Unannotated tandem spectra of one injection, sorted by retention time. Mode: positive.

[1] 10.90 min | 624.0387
289.945 ... 17, 331.956 ... 21, 351.963 ... 14, 393.974 ... 31, 413.979 ... 18, 415.977 ... 17, 455.992 ... 27, 457.988 ... 11,
475.998 ... 41, 477.994 ... 46, 540.011 ... 127, 541.014 ... 17, 558.021 ... 47, 622.036 ... 1000, 624.037 ... 20

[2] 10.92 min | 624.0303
269.936 ... 12, 289.943 ... 14, 331.952 ... 20, 351.958 ... 12, 393.970 ... 37, 413.976 ... 25, 415.971 ... 30, 455.986 ... 33,
457.984 ... 11, 475.992 ... 33, 477.986 ... 63, 540.004 ... 131, 541.008 ... 15, 558.015 ... 53, 622.028 ... 1000, 624.032 ... 31

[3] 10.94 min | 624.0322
269.935 ... 15, 289.943 ... 13, 331.952 ... 17, 351.959 ... 17, 393.969 ... 33, 413.977 ... 23, 415.970 ... 19, 455.986 ... 40,
457.982 ... 10, 475.992 ... 39, 477.989 ... 60, 540.004 ... 150, 541.004 ... 18, 558.015 ... 59, 622.029 ... 1000, 624.031 ... 28

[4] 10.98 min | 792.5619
95.084 ... 40, 109.099 ... 56, 123.116 ... 56, 135.116 ... 46, 151.147 ... 40, 184.073 ... 416, 185.077 ... 85, 186.077 ... 45,
265.251 ... 91, 267.266 ... 85, 339.288 ... 44, 341.304 ... 59, 352.283 ... 73, 603.526 ... 48, 604.530 ... 48, 605.549 ... 1000,
606.552 ... 522, 607.555 ... 126

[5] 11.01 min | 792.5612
109.100 ... 48, 111.115 ... 39, 137.131 ... 43, 184.073 ... 451, 185.074 ... 96, 186.076 ... 56, 247.240 ... 45, 265.251 ... 79,
266.256 ... 45, 267.266 ... 51, 339.289 ... 85, 340.289 ... 39, 341.304 ... 88, 352.282 ... 97, 604.532 ... 46, 605.548 ... 1000,
606.551 ... 514, 607.554 ... 120

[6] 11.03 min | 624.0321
269.934 ... 14, 289.942 ... 17, 331.953 ... 27, 333.950 ... 10, 351.958 ... 14, 393.971 ... 33, 413.974 ... 25, 415.969 ... 26,
455.985 ... 28, 475.992 ... 30, 477.988 ... 56, 478.989 ... 10, 540.005 ... 121, 541.008 ... 18, 558.016 ... 39, 622.029 ... 1000,
624.032 ... 28

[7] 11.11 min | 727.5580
146.978 ... 360, 184.069 ... 1000, 337.266 ... 339, 339.279 ... 127, 365.292 ... 80, 392.286 ... 89, 522.517 ... 88, 542.481 ... 143,
544.428 ... 70, 544.495 ... 571, 545.498 ... 196, 587.523 ... 57, 666.467 ... 196, 667.411 ... 60, 668.483 ... 562, 669.487 ... 375,
725.539 ... 62, 727.558 ... 238

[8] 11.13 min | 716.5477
135.113 ... 47, 184.069 ... 1000, 185.073 ... 53, 252.262 ... 280, 264.262 ... 885, 265.264 ... 297, 266.273 ... 45, 272.252 ... 53,
282.270 ... 91, 339.284 ... 72, 506.483 ... 64, 507.489 ... 59, 518.480 ... 250, 519.483 ... 124, 520.493 ... 76, 536.489 ... 155,
537.498 ... 64, 698.541 ... 51

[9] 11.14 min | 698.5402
98.982 ... 72, 124.996 ... 106, 135.119 ... 70, 147.114 ... 75, 155.007 ... 76, 164.004 ... 72, 184.070 ... 1000, 184.104 ... 85,
264.263 ... 154, 266.283 ... 71, 307.172 ... 73, 337.265 ... 187, 339.282 ... 250, 364.248 ... 74, 462.278 ... 86, 520.498 ... 112,
561.508 ... 119, 622.030 ... 79

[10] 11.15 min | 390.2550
105.085 ... 66, 112.008 ... 67, 124.090 ... 73, 124.994 ... 191, 149.019 ... 1000, 150.024 ... 128, 167.034 ... 78, 168.056 ... 77,
181.053 ... 74, 184.070 ... 111, 204.041 ... 75, 245.140 ... 67, 252.152 ... 70, 255.118 ... 83, 263.069 ... 67, 284.292 ... 73,
372.254 ... 80, 388.336 ... 79

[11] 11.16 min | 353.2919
95.086 ... 12, 98.979 ... 27, 104.103 ... 21, 124.996 ... 179, 127.003 ... 20, 132.917 ... 14, 162.109 ... 14, 166.059 ... 41,
184.070 ... 1000, 185.071 ... 56, 208.197 ... 15, 224.166 ... 14, 230.135 ... 33, 257.263 ... 20, 264.263 ... 143, 265.265 ... 31,
266.281 ... 15, 344.287 ... 21

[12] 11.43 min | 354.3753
110.100 ... 32, 114.093 ... 31, 125.000 ... 177, 126.000 ... 49, 130.984 ... 30, 158.156 ... 50, 183.100 ... 32, 184.074 ... 1000,
185.076 ... 86, 186.079 ... 29, 230.143 ... 55, 256.262 ... 38, 264.270 ... 159, 265.278 ... 38, 266.288 ... 36, 284.294 ... 275,
285.299 ... 79, 354.377 ... 553

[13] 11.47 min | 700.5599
109.099 ... 18, 124.997 ... 55, 184.071 ... 1000, 185.073 ... 34, 252.264 ... 58, 264.264 ... 353, 265.267 ... 63, 266.278 ... 19,
279.263 ... 17, 282.274 ... 51, 337.267 ... 47, 339.284 ... 124, 364.251 ... 21, 502.488 ... 33, 520.498 ... 37, 521.505 ... 26,
682.550 ... 28, 683.560 ... 37

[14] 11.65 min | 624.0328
289.942 ... 11, 331.953 ... 14, 351.959 ... 14, 393.971 ... 47, 413.976 ... 24, 415.970 ... 16, 455.985 ... 29, 475.991 ... 42,
477.988 ... 55, 540.004 ... 138, 541.008 ... 22, 558.014 ... 46, 622.029 ... 1000, 624.032 ... 31

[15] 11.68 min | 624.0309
274.930 ... 13, 289.943 ... 14, 290.925 ... 11, 291.939 ... 11, 331.953 ... 25, 351.960 ... 15, 393.970 ... 38, 413.976 ... 16,
415.972 ... 16, 455.987 ... 31, 457.984 ... 13, 475.992 ... 38, 477.988 ... 53, 540.004 ... 133, 541.006 ... 22, 558.016 ... 48,
622.029 ... 1000, 624.033 ... 32

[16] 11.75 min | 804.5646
125.001 ... 21, 146.984 ... 380, 184.076 ... 1000, 185.079 ... 65, 263.243 ... 16, 341.128 ... 15, 354.138 ... 19, 465.247 ... 27,
502.335 ... 15, 599.511 ... 95, 600.521 ... 29, 621.496 ... 220, 622.499 ... 97, 623.502 ... 26, 745.491 ... 188, 746.495 ... 96,
747.505 ... 32, 804.564 ... 231

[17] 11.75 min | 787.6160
125.001 ... 20, 184.076 ... 1000, 185.080 ... 134, 186.080 ... 54, 341.311 ... 12, 352.293 ... 11, 603.543 ... 36, 604.551 ... 12,
605.560 ... 117, 606.565 ... 42, 783.586 ... 13, 784.591 ... 26, 787.616 ... 13

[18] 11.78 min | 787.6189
95.087 ... 11, 109.101 ... 12, 125.002 ... 24, 184.077 ... 1000, 185.080 ... 167, 186.081 ... 70, 265.254 ... 11, 339.294 ... 20,
341.312 ... 13, 352.287 ... 16, 603.547 ... 27, 604.548 ... 13, 605.562 ... 141, 606.565 ... 35, 783.585 ... 18, 784.593 ... 24,
785.594 ... 12, 787.621 ... 11

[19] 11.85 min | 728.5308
124.999 ... 21, 146.983 ... 230, 184.076 ... 1000, 185.078 ... 50, 211.204 ... 25, 337.277 ... 80, 338.280 ... 24, 339.295 ... 27,
523.478 ... 69, 524.480 ... 21, 545.461 ... 81, 546.464 ... 68, 588.515 ... 18, 589.531 ... 19, 669.457 ... 88, 670.462 ... 30,
671.466 ... 26, 728.529 ... 124

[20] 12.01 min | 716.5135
95.083 ... 34, 109.099 ... 43, 111.113 ... 21, 121.097 ... 24, 123.115 ... 37, 137.131 ... 19, 184.070 ... 112, 239.233 ... 57,
240.238 ... 18, 263.234 ... 46, 306.275 ... 53, 307.279 ... 19, 313.269 ... 55, 337.269 ... 44, 339.287 ... 21, 575.496 ... 1000,
576.500 ... 381, 577.503 ... 112

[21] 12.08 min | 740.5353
120.965 ... 74, 125.001 ... 73, 146.984 ... 66, 164.011 ... 241, 184.076 ... 1000, 185.080 ... 106, 313.280 ... 95, 314.288 ... 67,
330.287 ... 100, 361.276 ... 124, 597.503 ... 102, 599.511 ... 333, 600.513 ... 130, 601.531 ... 98, 602.528 ... 66, 603.545 ... 84,
683.509 ... 111, 738.510 ... 118

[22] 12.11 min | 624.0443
267.944 ... 10, 289.947 ... 12, 291.942 ... 11, 331.959 ... 18, 351.965 ... 14, 393.977 ... 39, 413.983 ... 25, 415.979 ... 22,
455.995 ... 28, 476.001 ... 34, 477.997 ... 63, 540.015 ... 126, 541.019 ... 17, 558.025 ... 50, 559.028 ... 11, 622.041 ... 1000,
624.045 ... 25

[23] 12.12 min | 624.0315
269.936 ... 10, 289.943 ... 12, 331.953 ... 21, 351.958 ... 13, 393.970 ... 31, 413.977 ... 23, 415.971 ... 26, 455.986 ... 32,
457.982 ... 12, 475.994 ... 39, 477.988 ... 55, 540.005 ... 125, 541.007 ... 13, 558.015 ... 46, 622.029 ... 1000, 624.032 ... 25

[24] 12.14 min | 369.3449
95.084 ... 180, 105.067 ... 222, 107.083 ... 230, 109.099 ... 350, 119.082 ... 226, 121.098 ... 192, 123.114 ... 149, 133.098 ... 379,
135.114 ... 436, 147.114 ... 1000, 148.117 ... 178, 149.129 ... 317, 159.113 ... 153, 161.129 ... 626, 175.144 ... 411, 201.160 ... 162,
215.176 ... 299, 369.344 ... 427

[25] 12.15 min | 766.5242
95.083 ... 36, 119.082 ... 31, 121.098 ... 46, 133.099 ... 40, 184.070 ... 1000, 185.073 ... 150, 203.175 ... 60, 265.249 ... 62,
269.222 ... 32, 330.272 ... 63, 339.283 ... 360, 340.287 ... 51, 361.266 ... 40, 393.291 ... 31, 625.507 ... 618, 626.511 ... 345,
627.514 ... 102, 763.587 ... 57

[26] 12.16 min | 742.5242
95.083 ... 30, 107.083 ... 30, 109.098 ... 39, 121.099 ... 47, 135.114 ... 32, 184.070 ... 562, 247.233 ... 39, 263.232 ... 71,
265.247 ... 82, 306.272 ... 75, 308.290 ... 43, 337.267 ... 82, 339.282 ... 59, 599.491 ... 53, 601.508 ... 1000, 602.510 ... 485,
603.517 ... 164, 604.527 ... 36

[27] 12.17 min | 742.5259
95.084 ... 40, 111.115 ... 32, 121.099 ... 40, 123.114 ... 39, 135.115 ... 55, 163.144 ... 32, 184.070 ... 388, 185.071 ... 34,
263.231 ... 90, 265.247 ... 81, 306.273 ... 62, 308.288 ... 36, 337.266 ... 36, 339.283 ... 35, 601.509 ... 1000, 602.511 ... 432,
603.519 ... 164, 604.522 ... 32

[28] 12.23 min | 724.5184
105.067 ... 106, 119.085 ... 100, 129.051 ... 86, 131.085 ... 66, 135.114 ... 99, 184.071 ... 621, 185.074 ... 110, 185.130 ... 78,
203.177 ... 158, 266.281 ... 228, 269.224 ... 99, 279.265 ... 218, 361.269 ... 1000, 362.272 ... 250, 364.257 ... 336, 365.258 ... 129,
438.294 ... 85, 583.499 ... 85

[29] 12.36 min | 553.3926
95.086 ... 95, 106.083 ... 101, 142.089 ... 106, 184.088 ... 116, 231.197 ... 98, 240.270 ... 100, 264.270 ... 163, 265.257 ... 151,
282.280 ... 184, 300.294 ... 155, 301.287 ... 103, 313.182 ... 1000, 314.185 ... 127, 318.304 ... 92, 327.160 ... 97, 538.520 ... 182,
550.634 ... 109, 553.394 ... 526

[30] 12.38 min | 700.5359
95.085 ... 28, 109.101 ... 31, 121.102 ... 27, 123.117 ... 31, 133.103 ... 24, 149.133 ... 23, 184.075 ... 31, 263.238 ... 41,
266.286 ... 85, 279.271 ... 111, 306.283 ... 28, 337.277 ... 1000, 338.281 ... 221, 339.287 ... 53, 364.264 ... 155, 365.268 ... 38,
559.513 ... 60, 560.517 ... 28

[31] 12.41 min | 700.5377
95.086 ... 34, 109.102 ... 39, 121.102 ... 30, 133.103 ... 26, 135.119 ... 25, 184.075 ... 35, 263.241 ... 34, 266.287 ... 96,
279.273 ... 92, 280.277 ... 26, 306.283 ... 41, 337.279 ... 1000, 338.281 ... 229, 339.291 ... 45, 364.266 ... 201, 365.268 ... 42,
559.515 ... 42, 560.518 ... 30

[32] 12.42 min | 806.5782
146.983 ... 1000, 184.076 ... 981, 185.077 ... 60, 465.243 ... 59, 601.524 ... 293, 602.526 ... 161, 603.529 ... 58, 605.557 ... 54,
623.508 ... 511, 624.512 ... 244, 625.520 ... 45, 627.539 ... 62, 747.504 ... 591, 748.509 ... 267, 749.510 ... 63, 751.535 ... 65,
804.565 ... 53, 806.579 ... 657

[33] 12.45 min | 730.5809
155.009 ... 40, 184.076 ... 1000, 185.079 ... 41, 253.256 ... 35, 266.260 ... 35, 306.285 ... 59, 307.302 ... 41, 308.306 ... 48,
337.279 ... 205, 338.283 ... 51, 339.295 ... 458, 340.297 ... 48, 367.325 ... 47, 392.297 ... 83, 587.540 ... 39, 589.528 ... 207,
590.531 ... 78, 591.541 ... 46

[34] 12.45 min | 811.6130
125.001 ... 63, 146.984 ... 514, 147.986 ... 68, 184.076 ... 1000, 605.561 ... 131, 624.510 ... 98, 625.521 ... 127, 627.541 ... 235,
628.542 ... 161, 629.549 ... 69, 748.510 ... 91, 749.511 ... 85, 751.534 ... 255, 752.544 ... 111, 807.584 ... 76, 808.590 ... 139,
809.588 ... 82, 811.616 ... 140

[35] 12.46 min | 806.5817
146.984 ... 1000, 147.985 ... 39, 184.077 ... 461, 185.079 ... 43, 263.243 ... 38, 265.258 ... 38, 465.248 ... 54, 601.530 ... 257,
602.531 ... 150, 603.540 ... 44, 623.511 ... 631, 624.516 ... 278, 625.521 ... 81, 627.541 ... 48, 747.506 ... 457, 748.510 ... 216,
749.514 ... 116, 806.582 ... 568

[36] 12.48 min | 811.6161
109.104 ... 96, 146.984 ... 640, 184.077 ... 1000, 185.080 ... 101, 208.002 ... 62, 502.335 ... 62, 605.556 ... 195, 624.519 ... 99,
625.517 ... 84, 627.542 ... 248, 628.548 ... 129, 749.514 ... 127, 751.541 ... 185, 752.541 ... 106, 807.581 ... 62, 808.591 ... 143,
809.603 ... 92, 811.612 ... 261

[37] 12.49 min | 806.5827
109.101 ... 45, 146.984 ... 1000, 184.076 ... 429, 263.239 ... 39, 265.258 ... 57, 465.241 ... 61, 468.262 ... 51, 601.529 ... 223,
602.533 ... 99, 623.512 ... 604, 624.513 ... 259, 625.523 ... 85, 627.542 ... 102, 747.508 ... 432, 748.508 ... 247, 749.514 ... 85,
751.537 ... 39, 806.582 ... 605

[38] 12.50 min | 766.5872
125.001 ... 43, 146.984 ... 64, 184.077 ... 1000, 185.078 ... 128, 186.083 ... 45, 263.247 ... 29, 339.303 ... 24, 341.308 ... 26,
563.510 ... 27, 578.527 ... 24, 585.498 ... 51, 586.497 ... 31, 626.523 ... 23, 627.551 ... 105, 709.494 ... 48, 763.613 ... 21,
764.523 ... 23, 764.598 ... 23

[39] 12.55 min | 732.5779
95.088 ... 60, 107.088 ... 64, 135.120 ... 49, 184.079 ... 1000, 185.080 ... 61, 265.261 ... 44, 294.324 ... 67, 307.308 ... 61,
308.309 ... 49, 337.282 ... 45, 338.286 ... 63, 339.300 ... 474, 340.300 ... 134, 392.304 ... 81, 393.309 ... 36, 589.541 ... 85,
590.541 ... 67, 732.576 ... 53

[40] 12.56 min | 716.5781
121.105 ... 30, 125.006 ... 73, 135.125 ... 30, 149.142 ... 35, 184.079 ... 1000, 185.084 ... 96, 239.241 ... 59, 265.260 ... 55,
308.305 ... 40, 339.298 ... 48, 340.296 ... 43, 480.374 ... 31, 575.518 ... 83, 576.526 ... 57, 577.535 ... 261, 578.535 ... 116,
579.532 ... 35, 716.586 ... 75

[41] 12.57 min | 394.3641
134.102 ... 149, 149.031 ... 88, 166.996 ... 62, 171.004 ... 64, 180.779 ... 58, 189.017 ... 76, 191.853 ... 67, 199.124 ... 69,
213.046 ... 57, 235.953 ... 58, 253.128 ... 59, 264.312 ... 68, 266.135 ... 62, 295.239 ... 72, 297.155 ... 62, 323.273 ... 124,
332.964 ... 57, 394.364 ... 1000

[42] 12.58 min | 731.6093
125.005 ... 44, 155.015 ... 44, 184.081 ... 1000, 265.264 ... 48, 294.325 ... 92, 307.312 ... 68, 308.311 ... 54, 312.341 ... 64,
313.287 ... 43, 337.287 ... 253, 338.290 ... 86, 339.302 ... 420, 340.308 ... 65, 363.302 ... 48, 392.305 ... 110, 393.311 ... 71,
589.549 ... 58, 591.579 ... 65

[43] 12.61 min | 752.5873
95.088 ... 238, 121.109 ... 240, 147.123 ... 238, 164.012 ... 381, 171.129 ... 234, 184.082 ... 558, 269.235 ... 232, 337.288 ... 272,
359.277 ... 326, 361.289 ... 1000, 362.292 ... 348, 364.286 ... 248, 387.304 ... 567, 388.304 ... 215, 390.296 ... 391, 392.314 ... 299,
393.311 ... 234, 749.570 ... 232

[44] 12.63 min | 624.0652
289.956 ... 14, 290.942 ... 10, 331.969 ... 18, 351.978 ... 19, 373.981 ... 10, 393.991 ... 35, 395.982 ... 13, 413.998 ... 22,
415.991 ... 20, 456.010 ... 27, 458.005 ... 17, 476.017 ... 30, 478.014 ... 47, 540.033 ... 153, 541.036 ... 13, 558.043 ... 50,
622.060 ... 1000, 624.062 ... 25

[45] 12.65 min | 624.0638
289.958 ... 14, 309.968 ... 10, 331.970 ... 17, 351.977 ... 28, 393.991 ... 52, 395.984 ... 11, 413.998 ... 24, 415.992 ... 27,
456.010 ... 33, 458.004 ... 15, 476.017 ... 33, 478.011 ... 65, 540.032 ... 137, 541.036 ... 19, 558.044 ... 44, 622.060 ... 1000,
624.063 ... 29

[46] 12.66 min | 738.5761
95.091 ... 227, 119.092 ... 203, 133.106 ... 193, 135.123 ... 249, 146.915 ... 150, 164.014 ... 619, 184.084 ... 801, 203.188 ... 237,
239.255 ... 182, 265.255 ... 215, 361.290 ... 1000, 378.295 ... 349, 480.341 ... 156, 537.555 ... 168, 577.550 ... 225, 599.531 ... 438,
601.552 ... 164, 681.506 ... 215

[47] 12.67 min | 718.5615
95.088 ... 36, 109.103 ... 61, 121.105 ... 34, 125.137 ... 34, 135.120 ... 52, 137.137 ... 32, 149.138 ... 28, 153.132 ... 31,
184.079 ... 221, 239.243 ... 102, 247.250 ... 36, 265.260 ... 76, 308.306 ... 64, 313.283 ... 43, 339.300 ... 55, 577.537 ... 1000,
578.540 ... 419, 579.544 ... 95

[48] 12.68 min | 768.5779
109.103 ... 65, 133.102 ... 115, 146.986 ... 97, 159.124 ... 75, 177.168 ... 76, 184.079 ... 966, 185.085 ... 87, 187.148 ... 75,
310.319 ... 106, 330.284 ... 128, 341.315 ... 403, 342.321 ... 140, 395.322 ... 100, 577.536 ... 67, 627.554 ... 1000, 628.559 ... 439,
629.562 ... 176, 768.578 ... 64

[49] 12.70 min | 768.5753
95.088 ... 57, 109.104 ... 68, 119.088 ... 66, 133.106 ... 63, 146.983 ... 119, 171.119 ... 75, 184.078 ... 594, 185.138 ... 62,
203.183 ... 204, 267.275 ... 78, 330.289 ... 135, 341.315 ... 618, 342.319 ... 150, 395.326 ... 90, 563.523 ... 64, 627.551 ... 1000,
628.555 ... 407, 629.562 ... 99

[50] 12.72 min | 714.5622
95.087 ... 79, 109.103 ... 73, 121.103 ... 90, 123.120 ... 48, 149.134 ... 107, 151.119 ... 48, 165.129 ... 48, 165.162 ... 65,
184.079 ... 180, 239.240 ... 101, 265.258 ... 118, 282.288 ... 66, 308.300 ... 62, 337.283 ... 309, 339.299 ... 158, 573.526 ... 46,
577.536 ... 1000, 578.539 ... 49

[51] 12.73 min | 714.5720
95.090 ... 76, 119.088 ... 60, 184.080 ... 245, 185.083 ... 80, 239.242 ... 77, 247.254 ... 71, 293.297 ... 60, 308.312 ... 64,
337.288 ... 466, 338.292 ... 80, 339.303 ... 112, 378.292 ... 180, 573.550 ... 75, 575.523 ... 102, 577.542 ... 1000, 578.550 ... 60,
711.457 ... 148, 712.463 ... 69

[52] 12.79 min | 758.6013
95.094 ... 41, 98.069 ... 46, 121.108 ... 45, 184.081 ... 1000, 185.083 ... 143, 186.087 ... 65, 210.027 ... 51, 226.966 ... 60,
309.290 ... 43, 337.290 ... 43, 392.319 ... 45, 423.247 ... 46, 542.527 ... 43, 577.541 ... 128, 620.607 ... 49, 727.519 ... 49,
755.495 ... 53, 756.518 ... 63

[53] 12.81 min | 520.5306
97.089 ... 61, 135.123 ... 56, 160.125 ... 50, 233.195 ... 50, 252.278 ... 249, 253.283 ... 50, 254.294 ... 52, 256.270 ... 91,
264.280 ... 1000, 265.283 ... 192, 265.323 ... 83, 266.287 ... 68, 280.275 ... 56, 282.291 ... 205, 488.028 ... 52, 491.574 ... 52,
502.520 ... 57, 517.389 ... 59

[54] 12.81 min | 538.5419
236.246 ... 14, 247.250 ... 10, 252.280 ... 104, 253.282 ... 22, 256.275 ... 18, 264.280 ... 1000, 265.283 ... 184, 266.285 ... 19,
282.291 ... 163, 283.295 ... 28, 490.520 ... 13, 520.530 ... 30, 521.534 ... 14

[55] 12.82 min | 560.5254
121.108 ... 81, 123.083 ... 61, 167.073 ... 75, 177.133 ... 72, 196.212 ... 56, 208.009 ... 73, 264.270 ... 63, 280.272 ... 72,
339.188 ... 59, 355.173 ... 99, 461.297 ... 64, 504.527 ... 61, 505.533 ... 55, 525.567 ... 55, 541.413 ... 54, 557.871 ... 67,
558.519 ... 59, 560.521 ... 1000

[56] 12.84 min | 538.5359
236.245 ... 12, 252.276 ... 117, 253.280 ... 29, 256.270 ... 19, 264.277 ... 1000, 265.280 ... 180, 266.283 ... 16, 282.288 ... 156,
283.291 ... 26, 520.527 ... 24

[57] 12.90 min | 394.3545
96.088 ... 121, 104.110 ... 98, 109.103 ... 97, 134.099 ... 91, 141.025 ... 76, 156.082 ... 74, 187.151 ... 87, 195.095 ... 80,
217.043 ... 88, 251.179 ... 83, 264.276 ... 153, 271.133 ... 77, 313.169 ... 86, 323.257 ... 144, 347.218 ... 76, 359.332 ... 88,
367.216 ... 76, 394.354 ... 1000

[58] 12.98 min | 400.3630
109.100 ... 73, 115.970 ... 76, 117.964 ... 99, 119.968 ... 94, 120.103 ... 73, 148.035 ... 89, 149.065 ... 99, 172.135 ... 77,
209.069 ... 80, 219.962 ... 85, 239.974 ... 76, 245.183 ... 94, 254.931 ... 90, 284.276 ... 96, 285.195 ... 86, 309.193 ... 132,
351.961 ... 79, 400.365 ... 1000

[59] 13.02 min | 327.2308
107.064 ... 95, 112.049 ... 137, 121.098 ... 122, 122.084 ... 114, 124.084 ... 97, 135.991 ... 97, 145.951 ... 120, 192.872 ... 114,
202.857 ... 122, 213.258 ... 165, 226.156 ... 175, 227.099 ... 103, 230.859 ... 156, 241.094 ... 118, 242.178 ... 146, 247.134 ... 124,
325.132 ... 105, 327.230 ... 1000

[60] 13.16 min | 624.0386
248.984 ... 11, 269.939 ... 11, 289.945 ... 15, 290.929 ... 14, 331.957 ... 15, 351.963 ... 15, 353.957 ... 11, 393.972 ... 39,
413.979 ... 33, 415.975 ... 23, 455.990 ... 31, 475.997 ... 35, 477.992 ... 62, 540.011 ... 145, 541.013 ... 26, 558.020 ... 39,
622.034 ... 1000, 624.036 ... 22

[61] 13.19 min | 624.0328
245.935 ... 15, 269.933 ... 13, 289.941 ... 15, 331.953 ... 21, 351.958 ... 13, 373.962 ... 19, 393.969 ... 33, 413.976 ... 28,
415.970 ... 23, 455.986 ... 48, 457.984 ... 13, 475.992 ... 46, 477.987 ... 64, 540.003 ... 133, 541.002 ... 22, 558.015 ... 68,
622.027 ... 1000, 624.031 ... 29

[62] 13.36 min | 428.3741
58.054 ... 63, 123.078 ... 75, 157.009 ... 75, 158.960 ... 67, 165.088 ... 68, 167.007 ... 67, 171.116 ... 78, 210.088 ... 67,
230.152 ... 60, 255.055 ... 67, 262.911 ... 70, 304.933 ... 87, 310.141 ... 65, 317.115 ... 61, 337.156 ... 60, 343.216 ... 73,
348.146 ... 64, 428.372 ... 1000

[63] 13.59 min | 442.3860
116.989 ... 140, 137.006 ... 138, 158.962 ... 93, 198.068 ... 101, 269.290 ... 101, 299.155 ... 108, 305.091 ... 170, 311.170 ... 108,
327.215 ... 110, 329.110 ... 126, 362.304 ... 93, 373.212 ... 116, 377.264 ... 97, 378.261 ... 116, 426.382 ... 101, 427.195 ... 93,
430.158 ... 101, 442.384 ... 1000

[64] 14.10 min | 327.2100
95.090 ... 90, 98.955 ... 95, 137.092 ... 130, 144.945 ... 87, 152.056 ... 118, 186.213 ... 146, 191.100 ... 103, 203.062 ... 102,
213.038 ... 110, 215.880 ... 112, 220.859 ... 184, 228.062 ... 85, 238.864 ... 100, 244.873 ... 90, 271.139 ... 85, 282.191 ... 90,
325.201 ... 159, 327.211 ... 1000

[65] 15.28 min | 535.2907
153.047 ... 77, 224.023 ... 97, 242.994 ... 70, 271.141 ... 72, 278.127 ... 81, 363.759 ... 88, 369.150 ... 68, 383.261 ... 79,
399.068 ... 81, 401.187 ... 91, 409.181 ... 95, 427.392 ... 122, 427.433 ... 93, 428.297 ... 107, 449.201 ... 81, 532.362 ... 81,
533.352 ... 77, 535.291 ... 1000

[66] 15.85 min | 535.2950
98.099 ... 96, 183.051 ... 92, 219.057 ... 86, 244.063 ... 96, 269.107 ... 80, 271.097 ... 88, 284.111 ... 86, 290.093 ... 114,
309.145 ... 122, 342.278 ... 116, 353.022 ... 98, 401.189 ... 94, 489.297 ... 143, 495.257 ... 84, 526.702 ... 82, 531.434 ... 84,
533.348 ... 167, 535.294 ... 1000

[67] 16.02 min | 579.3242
315.131 ... 107, 327.221 ... 90, 373.207 ... 60, 435.233 ... 74, 437.899 ... 94, 492.821 ... 52, 493.236 ... 91, 508.225 ... 71,
527.640 ... 50, 532.331 ... 55, 537.332 ... 104, 576.400 ... 94, 577.355 ... 60, 579.321 ... 1000

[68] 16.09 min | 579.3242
104.985 ... 106, 126.021 ... 77, 169.046 ... 68, 195.088 ... 70, 279.054 ... 115, 357.112 ... 99, 358.198 ... 86, 374.215 ... 74,
376.087 ... 72, 378.155 ... 132, 396.145 ... 104, 430.413 ... 108, 443.137 ... 92, 493.221 ... 108, 544.746 ... 126, 576.846 ... 86,
577.308 ... 96, 579.327 ... 1000

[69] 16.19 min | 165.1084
95.079 ... 85, 106.900 ... 73, 107.057 ... 106, 108.901 ... 76, 109.073 ... 79, 110.059 ... 85, 112.060 ... 99, 120.070 ... 82,
122.070 ... 93, 123.084 ... 53, 124.082 ... 1000, 124.105 ... 80, 125.101 ... 80, 136.058 ... 46, 136.098 ... 96, 148.092 ... 64,
149.070 ... 129, 165.107 ... 58

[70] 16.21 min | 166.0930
65.913 ... 47, 78.953 ... 37, 107.055 ... 156, 110.084 ... 38, 122.084 ... 67, 123.085 ... 86, 124.083 ... 1000, 125.083 ... 214,
126.076 ... 35, 130.062 ... 47, 136.102 ... 51, 137.080 ... 44, 148.088 ... 49, 149.063 ... 41, 150.072 ... 57, 163.106 ... 35,
164.097 ... 49, 166.096 ... 38

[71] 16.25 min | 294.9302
90.971 ... 224, 104.046 ... 292, 107.056 ... 360, 131.059 ... 114, 134.066 ... 114, 146.076 ... 114, 148.081 ... 256, 158.959 ... 332,
172.082 ... 1000, 173.081 ... 177, 212.102 ... 134, 213.107 ... 585, 214.095 ... 236, 254.132 ... 525, 254.175 ... 163, 255.133 ... 250,
279.136 ... 148, 293.186 ... 117

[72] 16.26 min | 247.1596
107.056 ... 105, 124.083 ... 1000, 125.086 ... 97, 148.083 ... 283, 149.085 ... 33, 165.108 ... 132, 166.109 ... 13, 189.108 ... 36

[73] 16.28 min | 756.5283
124.997 ... 17, 146.977 ... 346, 147.980 ... 24, 164.986 ... 22, 184.068 ... 1000, 185.071 ... 18, 239.229 ... 43, 441.227 ... 26,
478.311 ... 19, 551.489 ... 107, 552.487 ... 62, 553.495 ... 25, 573.468 ... 120, 574.472 ... 59, 697.456 ... 164, 698.461 ... 54,
699.462 ... 25, 756.528 ... 188

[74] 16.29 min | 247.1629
107.059 ... 104, 108.058 ... 17, 117.955 ... 12, 121.025 ... 12, 124.084 ... 1000, 125.088 ... 84, 148.084 ... 318, 148.109 ... 15,
149.088 ... 63, 165.111 ... 88, 166.091 ... 13, 166.111 ... 19, 183.879 ... 12, 189.109 ... 32, 190.115 ... 19, 206.136 ... 16,
230.133 ... 16, 247.163 ... 13

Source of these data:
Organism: Homo sapiens
Acquired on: maXis
Run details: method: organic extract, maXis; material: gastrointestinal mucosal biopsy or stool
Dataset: Human dataset
Tags: Human, Gastrointestinal tract
MassIVE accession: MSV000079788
